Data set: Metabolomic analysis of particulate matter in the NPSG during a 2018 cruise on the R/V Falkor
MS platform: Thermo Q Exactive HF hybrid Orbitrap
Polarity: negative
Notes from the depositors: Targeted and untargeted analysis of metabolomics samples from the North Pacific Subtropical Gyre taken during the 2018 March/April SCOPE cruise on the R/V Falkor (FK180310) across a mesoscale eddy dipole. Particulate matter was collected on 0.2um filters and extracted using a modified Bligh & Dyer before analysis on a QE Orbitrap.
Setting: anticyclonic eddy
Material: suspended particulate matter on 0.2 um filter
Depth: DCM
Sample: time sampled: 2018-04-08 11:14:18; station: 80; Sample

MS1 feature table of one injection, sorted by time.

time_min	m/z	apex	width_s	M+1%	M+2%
12.18	245.103	1.2e5	23	-	-
12.18	560.876	1.2e5	17	-	-
12.18	199.097	9.9e4	12	-	-
12.19	60.016	1.3e5	25	-	-
12.19	190.073	1.3e5	5	-	-
12.19	96.008	1.3e5	34	-	-
12.19	184.007	8.6e4	5	-	-
12.21	94.963	1.4e5	22	-	-
12.21	72.992	1.1e5	15	-	-
12.24	131.035	5.0e5	9	-	-
12.24	121.051	4.4e5	10	-	-
12.24	118.040	4.0e5	6	-	-
12.24	146.071	1.4e5	12	-	-
12.25	133.984	4.4e5	167	-	-
12.25	133.013	3.8e5	25	-	-
12.25	339.904	3.4e5	52	-	-
12.25	171.138	2.3e5	35	-	-
12.25	128.034	1.1e5	14	-	-
12.25	168.004	1.0e5	5	-	-
12.27	149.962	1.3e5	30	-	-
12.28	60.967	6.1e5	5	-	-
12.30	61.017	5.6e5	6	-	-
12.30	61.001	4.6e5	5	-	-
12.30	243.124	1.3e5	29	-	-
12.30	96.976	1.1e5	26	-	-
12.30	273.135	8.7e4	10	-	-
12.33	61.027	2.5e5	12	-	-
12.33	136.076	1.4e5	10	-	-
12.33	138.019	1.3e5	19	-	-
12.35	83.049	1.0e5	26	-	-
12.35	96.008	1.0e5	7	-	-
12.38	227.333	1.8e5	15	-	-
12.38	166.927	1.1e5	9	-	-
12.39	206.952	2.6e5	111	-	-
12.39	60.974	1.9e5	21	-	-
12.39	80.011	1.4e5	19	-	-
12.39	241.108	1.1e5	17	-	-
12.41	158.007	1.5e5	5	-	-
12.41	185.154	1.1e5	76	-	-
12.41	110.925	1.1e5	36	-	-
12.44	180.989	1.5e5	35	-	-
12.44	273.098	9.1e4	9	-	-
12.47	227.336	1.7e5	18	-	-
12.47	152.947	1.0e5	20	-	-
12.48	146.071	1.9e5	18	-	-
12.48	256.947	1.1e5	8	-	-
12.48	134.071	1.1e5	9	-	-
12.50	172.976	2.0e5	61	-	-
12.50	331.000	1.4e5	65	-	-
12.50	111.044	8.0e4	13	-	-
12.53	61.002	3.6e5	9	-	-
12.54	61.009	1.9e5	39	-	-
12.54	219.087	1.5e5	70	-	-
12.54	150.959	1.3e5	45	-	-
12.54	185.118	1.3e5	10	-	-
12.54	94.963	9.3e4	10	-	-
12.56	163.062	6.2e5	5	-	-
12.56	148.051	6.2e5	7	-	-
12.56	68.013	6.0e5	9	-	-
12.56	136.051	5.8e5	5	-	-
12.56	120.056	5.4e5	7	-	-
12.56	122.035	5.3e5	4	-	-
12.56	171.067	5.3e5	7	-	-
12.56	134.035	5.2e5	7	-	-
12.56	65.013	5.2e5	5	-	-
12.56	118.040	5.0e5	7	-	-
12.56	130.040	5.0e5	8	-	-
12.56	66.009	4.4e5	5	-	-
12.56	157.051	4.3e5	8	-	-
12.56	105.045	4.2e5	11	-	-
12.56	82.040	4.0e5	5	-	-
12.56	162.067	3.7e5	6	-	-
12.56	65.997	3.7e5	6	-	-
12.56	175.062	3.7e5	6	-	-
12.56	86.024	3.3e5	15	-	-
12.56	95.024	3.2e5	4	-	-
12.56	133.051	3.2e5	12	-	-
12.56	90.009	3.1e5	11	-	-
12.56	98.024	3.0e5	12	-	-
12.56	121.040	2.9e5	12	-	-
12.56	149.046	2.9e5	6	-	-
12.56	186.078	2.7e5	12	-	-
12.56	173.082	2.6e5	12	-	-
12.56	138.066	2.6e5	6	-	-
12.56	189.077	2.6e5	13	-	-
12.56	97.040	2.2e5	5	-	-
12.56	172.062	2.1e5	6	-	-
12.56	137.035	2.0e5	24	-	-
12.56	202.073	1.9e5	8	-	-
12.56	111.019	1.9e5	5	-	-
12.56	74.024	1.8e5	30	-	-
12.56	114.019	1.7e5	15	-	-
12.56	133.040	1.6e5	10	-	-
12.56	210.078	1.4e5	8	-	-
12.56	198.078	1.4e5	25	-	-
12.56	191.093	1.2e5	8	-	-
12.56	146.035	1.2e5	14	-	-
12.56	166.061	1.1e5	9	-	-
12.56	207.953	1.0e5	8	-	-
12.56	152.970	9.2e4	7	-	-
12.57	273.135	9.8e4	14	-	-
12.59	102.988	2.8e5	41	-	-
12.59	60.957	2.2e5	18	-	-
12.59	201.113	1.2e5	8	-	-
12.60	61.017	4.1e5	15	-	-
12.60	100.984	2.2e5	64	-	-
12.60	61.006	1.6e5	20	-	-
12.60	61.017	1.5e5	7	-	-
12.60	117.055	1.1e5	33	-	-
12.60	93.960	1.0e5	20	-	-
12.60	136.076	9.7e4	18	-	-
12.62	60.869	5.9e5	4	-	-
12.62	187.062	2.1e5	27	-	-
12.63	216.089	9.7e4	7	-	-
12.65	132.867	1.1e5	13	-	-
12.66	61.027	2.5e5	22	-	-
12.66	185.154	1.1e5	16	-	-
12.66	128.034	8.5e4	17	-	-
12.68	257.939	4.4e5	5	-	-
12.68	185.118	9.4e4	9	-	-
12.68	189.040	8.3e4	6	-	-
12.71	66.009	2.5e5	5	-	-
12.71	99.019	1.1e5	20	-	-
12.72	94.963	1.2e5	12	-	-
12.74	135.944	1.8e5	9	-	-
12.75	60.974	1.5e5	23	-	-
12.75	149.046	1.5e5	13	-	-
12.77	165.019	1.2e5	17	-	-
12.79	133.040	1.5e5	7	-	-
12.79	172.062	1.0e5	12	-	-
12.80	118.040	3.5e5	5	-	-
12.80	61.027	2.7e5	17	-	-
12.80	138.019	1.4e5	11	-	-
12.80	60.978	1.2e5	6	-	-
12.80	229.108	8.2e4	5	-	-
12.83	83.049	1.2e5	12	-	-
12.85	68.013	4.7e5	9	-	-
12.85	65.013	4.2e5	5	-	-
12.85	96.008	1.7e5	21	-	-
12.85	97.065	1.3e5	52	-	-
12.86	60.974	1.4e5	5	-	-
12.86	108.055	9.0e4	6	-	-
12.89	60.869	5.7e5	17	-	-
12.89	149.008	1.8e5	6	-	-
12.89	202.073	1.1e5	7	-	-
12.91	60.967	5.1e5	4	-	-
12.91	176.932	1.7e5	5	-	-
12.92	92.024	6.1e5	4	-	-
12.92	81.045	4.5e5	3	-	-
12.92	122.035	4.0e5	15	-	-
12.92	60.957	2.5e5	22	-	-
12.92	164.934	2.4e5	9	-	-
12.95	434.800	2.8e5	5	-	-
12.95	125.899	2.2e5	10	-	-
12.98	95.983	7.0e5	11	-	-
12.98	60.869	5.8e5	10	-	-
12.98	143.107	3.3e5	212	-	-
13.00	103.998	3.3e5	12	-	-
13.06	198.927	5.4e5	26	-	-
13.06	644.817	5.2e5	20	-	-
13.06	96.923	4.4e5	27	-	-
13.06	284.268	3.7e5	176	-	-
13.06	194.978	3.1e5	19	-	-
13.07	434.815	5.2e5	43	-	-
13.07	622.848	5.1e5	10	-	-
13.07	512.796	5.1e5	17	-	-
13.07	740.788	4.2e5	16	-	-
13.07	507.852	4.1e5	16	-	-
13.07	627.791	4.1e5	20	-	-
13.07	114.935	3.5e5	33	-	-
13.09	100.959	6.0e5	26	-	-
13.09	533.769	4.0e5	19	-	-
13.10	752.871	5.1e5	7	-	-
13.10	218.905	4.6e5	33	-	-
13.10	850.839	3.8e5	7	-	-
13.12	227.331	6.2e5	8	-	-
13.12	527.826	6.2e5	23	-	-
13.13	198.919	5.0e5	23	-	-
13.13	757.814	5.0e5	28	-	-
13.13	254.871	2.8e5	14	-	-
13.15	526.777	6.7e5	21	-	-
13.15	96.888	5.9e5	26	-	-
13.15	548.746	5.2e5	31	-	-
13.15	178.912	2.7e5	13	-	-
13.16	97.047	5.1e5	27	-	-
13.16	434.800	3.8e5	42	-	-
13.16	199.170	3.8e5	8	-	-
13.16	412.846	2.4e5	6	-	-
13.18	534.766	6.7e5	14	-	-
13.18	227.335	6.1e5	18	-	-
13.18	413.833	5.5e5	26	-	-
13.19	97.029	5.8e5	27	-	-
13.21	87.008	6.4e5	54	-	-
13.21	84.990	2.4e5	13	-	-
13.22	115.039	6.0e5	32	-	-
13.22	97.049	3.2e5	7	-	-
13.22	114.935	2.6e5	8	-	-
13.24	129.055	5.4e5	79	-	-
13.24	87.044	4.3e5	16	-	-
13.25	96.994	3.6e5	19	-	-
13.25	84.008	2.0e5	6	-	-
13.28	252.874	5.0e5	39	-	-
13.30	89.023	3.8e5	38	-	-
13.30	178.912	3.8e5	6	-	-
13.30	93.033	2.8e5	8	-	-
13.31	88.003	4.8e5	18	-	-
13.34	60.869	5.9e5	13	-	-
13.34	227.332	5.2e5	16	-	-
13.37	159.066	5.3e5	23	-	-
13.37	103.998	3.2e5	32	-	-
13.37	61.027	2.9e5	53	-	-
13.39	134.035	5.7e5	10	-	-
13.40	60.967	6.7e5	10	-	-
13.40	131.034	6.2e5	44	-	-
13.40	227.336	3.9e5	14	-	-
13.40	61.036	2.9e5	16	-	-
13.42	96.889	3.7e5	15	-	-
13.42	91.021	3.3e5	163	-	-
13.42	60.957	2.8e5	44	-	-
13.42	100.954	2.6e5	6	-	-
13.42	346.872	1.9e5	12	-	-
13.43	436.798	2.7e5	7	-	-
13.45	123.901	5.8e5	54	-	-
13.46	171.138	2.2e5	60	-	-
13.49	254.871	2.4e5	20	-	-
13.49	97.065	2.2e5	5	-	-
13.49	412.845	1.9e5	7	-	-
13.51	127.039	4.1e5	18	-	-
13.51	143.107	3.9e5	165	-	-
13.51	143.070	3.5e5	48	-	-
13.51	161.081	3.3e5	18	-	-
13.52	101.023	3.5e5	157	-	-
13.52	61.009	1.6e5	26	-	-
13.54	60.869	6.4e5	10	-	-
13.54	85.028	2.3e5	25	-	-
13.54	187.097	2.2e5	36	-	-
13.54	234.870	2.0e5	15	-	-
13.57	60.947	2.7e5	13	-	-
13.57	180.989	2.0e5	15	-	-
13.58	82.029	4.3e5	10	-	-
13.58	82.040	3.9e5	8	-	-
13.58	93.033	3.4e5	151	-	-
13.58	111.055	3.0e5	7	-	-
13.60	163.062	6.1e5	11	-	-
13.60	120.056	6.1e5	5	-	-
13.60	122.035	5.9e5	9	-	-
13.60	157.051	5.6e5	8	-	-
13.60	150.066	5.4e5	6	-	-
13.60	107.024	5.0e5	14	-	-
13.60	171.067	5.0e5	7	-	-
13.60	147.067	4.0e5	5	-	-
13.60	133.051	4.0e5	6	-	-
13.60	189.078	3.8e5	7	-	-
13.60	107.043	3.8e5	8	-	-
13.60	110.035	3.5e5	11	-	-
13.60	124.051	3.3e5	11	-	-
13.60	123.055	3.3e5	9	-	-
13.60	173.082	3.0e5	25	-	-
13.60	90.009	2.6e5	7	-	-
13.60	144.056	2.5e5	6	-	-
13.60	198.078	2.2e5	5	-	-
13.60	198.919	2.1e5	5	-	-
13.60	84.990	2.1e5	39	-	-
13.60	119.024	1.9e5	8	-	-
13.62	177.077	2.2e5	11	-	-
13.62	187.062	1.7e5	7	-	-
13.63	164.934	2.8e5	34	-	-
13.63	236.884	2.3e5	20	-	-
13.63	83.049	1.8e5	11	-	-
13.63	352.812	1.8e5	14	-	-
13.65	336.834	3.9e5	24	-	-
13.65	129.018	3.0e5	23	-	-
13.65	436.797	1.5e5	6	-	-
13.66	61.017	4.8e5	9	-	-
13.66	199.170	4.1e5	59	-	-
13.66	249.970	2.3e5	41	-	-
13.66	201.113	1.4e5	13	-	-
13.68	272.855	2.5e5	27	-	-
13.68	103.039	2.2e5	16	-	-
13.69	256.877	3.1e5	20	-	-
13.69	149.994	1.2e5	11	-	-
13.71	96.942	5.2e5	14	-	-
13.71	173.045	3.7e5	115	-	-
13.71	156.903	3.5e5	31	-	-
13.71	213.149	2.1e5	18	-	-
13.71	336.846	2.0e5	11	-	-
13.72	170.883	2.0e5	27	-	-
13.74	97.065	1.6e5	15	-	-
13.74	84.008	1.5e5	5	-	-
13.75	254.894	2.6e5	26	-	-
13.75	113.060	1.4e5	25	-	-
13.75	72.008	1.1e5	7	-	-
13.77	60.947	3.5e5	19	-	-
13.78	238.879	2.0e5	21	-	-
13.80	130.040	6.9e5	4	-	-
13.80	105.045	6.7e5	4	-	-
13.80	134.035	6.2e5	6	-	-
13.80	157.051	5.6e5	4	-	-
13.80	121.051	5.1e5	6	-	-
13.80	133.051	5.0e5	11	-	-
13.80	175.062	3.8e5	6	-	-
13.80	186.078	3.1e5	18	-	-
13.80	161.046	2.9e5	16	-	-
13.80	147.067	2.8e5	17	-	-
13.80	133.040	1.9e5	10	-	-
13.80	96.908	1.9e5	6	-	-
13.81	92.959	3.6e5	25	-	-
13.81	114.935	2.9e5	73	-	-
13.81	227.336	2.3e5	12	-	-
13.81	217.108	1.3e5	9	-	-
13.81	97.029	1.2e5	12	-	-
13.83	115.003	1.5e5	51	-	-
13.83	128.034	1.2e5	6	-	-
13.84	215.092	2.2e5	47	-	-
13.84	60.974	1.9e5	64	-	-
13.84	105.959	1.8e5	64	-	-
13.86	107.024	4.0e5	11	-	-
13.86	344.979	2.7e5	41	-	-
13.86	99.044	2.7e5	36	-	-
13.86	160.051	2.0e5	16	-	-
13.86	434.815	1.7e5	4	-	-
13.86	134.071	1.2e5	11	-	-
13.87	147.029	1.9e5	24	-	-
13.87	331.000	1.3e5	13	-	-
13.89	116.024	1.4e5	17	-	-
13.91	90.009	3.5e5	15	-	-
13.91	205.072	2.6e5	24	-	-
13.91	176.932	2.5e5	32	-	-
13.92	60.957	2.7e5	54	-	-
13.92	346.872	2.4e5	66	-	-
13.92	196.885	1.4e5	11	-	-
13.92	116.933	1.3e5	72	-	-
13.94	171.102	3.7e5	183	-	-
13.95	210.908	2.5e5	40	-	-
13.95	135.970	1.9e5	140	-	-
13.95	325.849	1.1e5	9	-	-
13.95	110.043	1.1e5	7	-	-
13.97	185.118	1.5e5	13	-	-
13.97	189.040	1.4e5	19	-	-
13.98	61.027	2.1e5	10	-	-
13.98	202.073	1.9e5	9	-	-
13.98	155.070	1.0e5	9	-	-
14.00	60.870	4.5e5	10	-	-
14.00	78.918	4.0e5	159	-	-
14.00	196.927	1.1e5	29	-	-
14.00	117.055	1.0e5	12	-	-
14.01	60.016	1.4e5	20	-	-
14.03	100.039	1.0e5	6	-	-
14.04	60.869	3.4e5	4	-	-
14.06	112.039	9.6e4	7	-	-
14.07	136.051	5.8e5	4	-	-
14.07	131.035	3.6e5	18	-	-
14.07	190.073	1.5e5	10	-	-
14.07	94.029	1.1e5	9	-	-
14.09	130.040	4.3e5	11	-	-
14.09	156.942	1.2e5	13	-	-
14.09	116.019	9.6e4	9	-	-
14.09	331.000	9.3e4	8	-	-
14.09	227.129	9.0e4	15	-	-
14.09	272.855	8.2e4	6	-	-
14.10	185.082	2.1e5	43	-	-
14.12	128.034	1.2e5	23	-	-
14.12	199.133	1.0e5	10	-	-
14.14	122.035	4.2e5	6	-	-
14.14	348.870	1.9e5	57	-	-
14.14	146.035	1.4e5	6	-	-
14.14	217.108	1.3e5	30	-	-
14.14	219.087	1.2e5	12	-	-
14.15	65.013	4.2e5	5	-	-
14.15	199.097	1.0e5	17	-	-
14.17	61.027	2.5e5	10	-	-
14.17	94.956	1.8e5	79	-	-
14.18	277.130	2.0e5	6	-	-
14.18	60.979	1.3e5	23	-	-
14.18	128.967	1.3e5	30	-	-
14.18	257.939	1.1e5	6	-	-
14.18	80.011	1.0e5	8	-	-
14.20	185.154	1.3e5	28	-	-
14.20	184.007	8.3e4	18	-	-
14.21	60.869	4.2e5	6	-	-
14.21	165.019	1.1e5	79	-	-
14.21	127.075	8.3e4	6	-	-
14.23	339.904	2.7e5	31	-	-
14.23	61.009	1.6e5	26	-	-
14.24	227.336	1.7e5	15	-	-
14.26	117.003	1.2e5	29	-	-
14.26	256.877	1.1e5	15	-	-
14.26	268.899	8.6e4	11	-	-
14.27	125.035	2.9e5	9	-	-
14.27	194.930	2.4e5	42	-	-
14.27	166.061	1.3e5	18	-	-
14.27	160.062	1.0e5	6	-	-
14.27	100.039	9.9e4	9	-	-
14.27	127.050	9.7e4	6	-	-
14.27	113.035	9.4e4	8	-	-
14.29	92.024	6.8e5	6	-	-
14.29	148.051	6.5e5	5	-	-
14.29	82.029	6.4e5	6	-	-
14.29	65.013	6.3e5	6	-	-
14.29	66.009	6.2e5	10	-	-
